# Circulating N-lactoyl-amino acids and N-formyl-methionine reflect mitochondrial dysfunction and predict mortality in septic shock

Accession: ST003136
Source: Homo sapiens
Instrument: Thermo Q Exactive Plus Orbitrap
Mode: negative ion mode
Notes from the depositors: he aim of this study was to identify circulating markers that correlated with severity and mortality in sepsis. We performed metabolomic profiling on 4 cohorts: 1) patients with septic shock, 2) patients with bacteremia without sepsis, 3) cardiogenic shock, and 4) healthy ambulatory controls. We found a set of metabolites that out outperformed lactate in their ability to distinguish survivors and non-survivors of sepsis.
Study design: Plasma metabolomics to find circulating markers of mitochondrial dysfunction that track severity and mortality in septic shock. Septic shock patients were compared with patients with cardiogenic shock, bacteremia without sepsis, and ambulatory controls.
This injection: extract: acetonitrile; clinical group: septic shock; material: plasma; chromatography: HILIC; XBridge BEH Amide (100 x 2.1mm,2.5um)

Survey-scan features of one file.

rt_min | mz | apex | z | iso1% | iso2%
14.48 | 313.931 | 1.0e5 | - | - | -
14.48 | 328.984 | 4.6e4 | - | - | -
14.51 | 262.955 | 5.9e4 | - | - | -
14.53 | 122.025 | 9.4e4 | - | - | -
14.55 | 118.918 | 1.6e5 | - | - | -
14.55 | 116.972 | 6.8e4 | - | - | -
14.55 | 311.169 | 6.3e4 | 1 | 20 | -
14.57 | 246.981 | 1.4e5 | - | - | -
14.62 | 220.945 | 6.0e4 | - | - | -
14.66 | 91.030 | 2.6e5 | - | - | -
14.68 | 313.053 | 8.2e4 | - | - | -
14.70 | 167.021 | 2.1e5 | - | - | -
14.70 | 248.987 | 7.2e4 | - | - | -
14.72 | 73.030 | 5.8e5 | - | - | -
14.72 | 117.929 | 3.7e5 | - | - | -
14.72 | 114.934 | 1.7e5 | - | - | -
14.72 | 236.953 | 1.3e5 | - | - | -
14.72 | 118.927 | 9.8e4 | - | - | -
14.72 | 374.328 | 6.7e4 | - | - | -
14.75 | 155.947 | 9.1e4 | - | - | -
14.77 | 221.031 | 7.4e4 | - | - | -
14.77 | 156.944 | 5.5e4 | - | - | -
14.83 | 254.961 | 2.2e5 | - | - | -
14.83 | 256.961 | 1.0e5 | - | - | -
14.83 | 186.077 | 4.7e4 | - | - | -
14.86 | 154.947 | 8.5e5 | - | - | -
14.86 | 196.994 | 6.9e5 | 1 | 4 | 7
14.86 | 310.902 | 2.6e5 | - | - | -
14.86 | 286.912 | 2.5e5 | - | - | -
14.86 | 288.909 | 1.0e5 | - | - | -
14.86 | 348.935 | 6.3e4 | - | - | -
14.86 | 338.895 | 5.1e4 | - | - | -
14.88 | 197.994 | 7.2e4 | - | - | -
14.88 | 252.924 | 5.0e4 | - | - | -
14.90 | 336.899 | 3.7e5 | - | - | -
14.90 | 209.934 | 1.2e5 | 1 | 15 | 38
14.90 | 418.902 | 1.1e5 | - | - | -
14.90 | 122.025 | 1.1e5 | - | - | -
14.90 | 250.982 | 1.1e5 | - | - | -
14.92 | 292.892 | 2.0e5 | - | - | -
14.92 | 316.045 | 1.2e5 | 1 | 15 | -
14.92 | 396.865 | 5.8e4 | 1 | 33 | -
14.92 | 474.843 | 4.7e4 | 1 | 34 | -
14.94 | 311.902 | 5.1e4 | - | - | -
14.96 | 91.030 | 2.8e5 | - | - | -
14.96 | 335.902 | 9.6e4 | - | - | -
14.96 | 337.898 | 8.4e4 | - | - | -
14.96 | 144.067 | 5.0e4 | - | - | -
14.99 | 210.932 | 4.7e5 | - | - | -
14.99 | 343.995 | 2.6e5 | - | - | -
14.99 | 276.932 | 1.9e5 | - | - | -
14.99 | 300.968 | 1.4e5 | - | - | -
14.99 | 176.984 | 9.8e4 | - | - | -
14.99 | 116.973 | 9.0e4 | - | - | -
14.99 | 197.093 | 6.6e4 | - | - | -
15.01 | 258.921 | 4.2e5 | - | - | -
15.01 | 340.924 | 1.5e5 | - | - | -
15.01 | 257.925 | 1.1e5 | - | - | -
15.03 | 198.954 | 1.1e5 | - | - | -
15.03 | 259.921 | 7.2e4 | - | - | -
15.05 | 204.971 | 1.0e5 | - | - | -
15.05 | 275.936 | 4.9e4 | - | - | -
15.12 | 180.952 | 4.7e4 | - | - | -
15.14 | 98.025 | 3.2e5 | - | - | -
15.16 | 339.928 | 5.4e4 | - | - | -
15.18 | 235.954 | 1.9e5 | - | - | -
15.18 | 156.013 | 1.1e5 | - | - | -
15.18 | 222.991 | 8.0e4 | - | - | -
15.23 | 164.978 | 4.5e4 | - | - | -
15.25 | 126.905 | 5.5e5 | - | - | -
15.25 | 212.075 | 2.2e5 | - | - | -
15.25 | 182.989 | 9.1e4 | - | - | -
15.27 | 312.823 | 6.2e5 | - | - | -
15.32 | 102.038 | 6.9e4 | - | - | -
15.32 | 95.986 | 5.6e4 | - | - | -
15.34 | 97.041 | 4.5e5 | 1 | 5 | -
15.34 | 86.025 | 1.8e5 | 1 | 7 | -
15.34 | 114.936 | 6.7e4 | - | - | -
15.34 | 171.139 | 5.2e4 | - | - | -
15.34 | 120.017 | 4.7e4 | - | - | -
15.36 | 100.986 | 2.8e5 | - | - | -
15.36 | 87.045 | 1.5e5 | - | - | -
15.36 | 135.971 | 7.2e4 | - | - | -
15.36 | 98.949 | 5.8e4 | - | - | -
15.36 | 194.940 | 5.7e4 | - | - | -
15.36 | 298.914 | 5.6e4 | - | - | -
15.36 | 162.960 | 4.7e4 | - | - | -
15.38 | 126.905 | 6.6e5 | - | - | -
15.38 | 91.030 | 4.6e5 | - | - | -
15.40 | 85.005 | 9.8e5 | - | - | -
15.40 | 119.017 | 8.5e5 | 1 | 5 | -
15.40 | 95.025 | 3.9e5 | - | - | -
15.40 | 76.970 | 3.4e5 | - | - | -
15.40 | 93.010 | 2.9e5 | 1 | 5 | 6
15.40 | 96.009 | 1.9e5 | - | - | -
15.40 | 143.108 | 1.5e5 | - | - | -
15.40 | 84.009 | 1.5e5 | - | - | -
15.40 | 112.986 | 1.4e5 | - | - | -
15.40 | 95.981 | 1.2e5 | - | - | -
15.40 | 104.026 | 1.0e5 | - | - | -
15.40 | 134.973 | 9.9e4 | - | - | -
15.40 | 191.108 | 9.8e4 | - | - | -
15.40 | 159.010 | 9.4e4 | - | - | -
15.40 | 239.060 | 8.4e4 | - | - | -
15.40 | 281.249 | 8.1e4 | - | - | -
15.40 | 96.978 | 7.6e4 | - | - | -
15.40 | 122.968 | 6.8e4 | - | - | -
15.40 | 116.960 | 6.7e4 | - | - | -
15.40 | 77.015 | 6.4e4 | - | - | -
15.40 | 215.033 | 6.4e4 | - | - | -
15.40 | 101.981 | 5.9e4 | - | - | -
15.40 | 102.064 | 5.4e4 | - | - | -
15.40 | 188.939 | 5.2e4 | - | - | -
15.40 | 74.962 | 5.1e4 | - | - | -
15.40 | 139.976 | 4.7e4 | - | - | -
15.40 | 119.947 | 4.6e4 | - | - | -
15.43 | 146.966 | 5.0e4 | - | - | -
15.47 | 295.808 | 1.3e5 | - | - | -
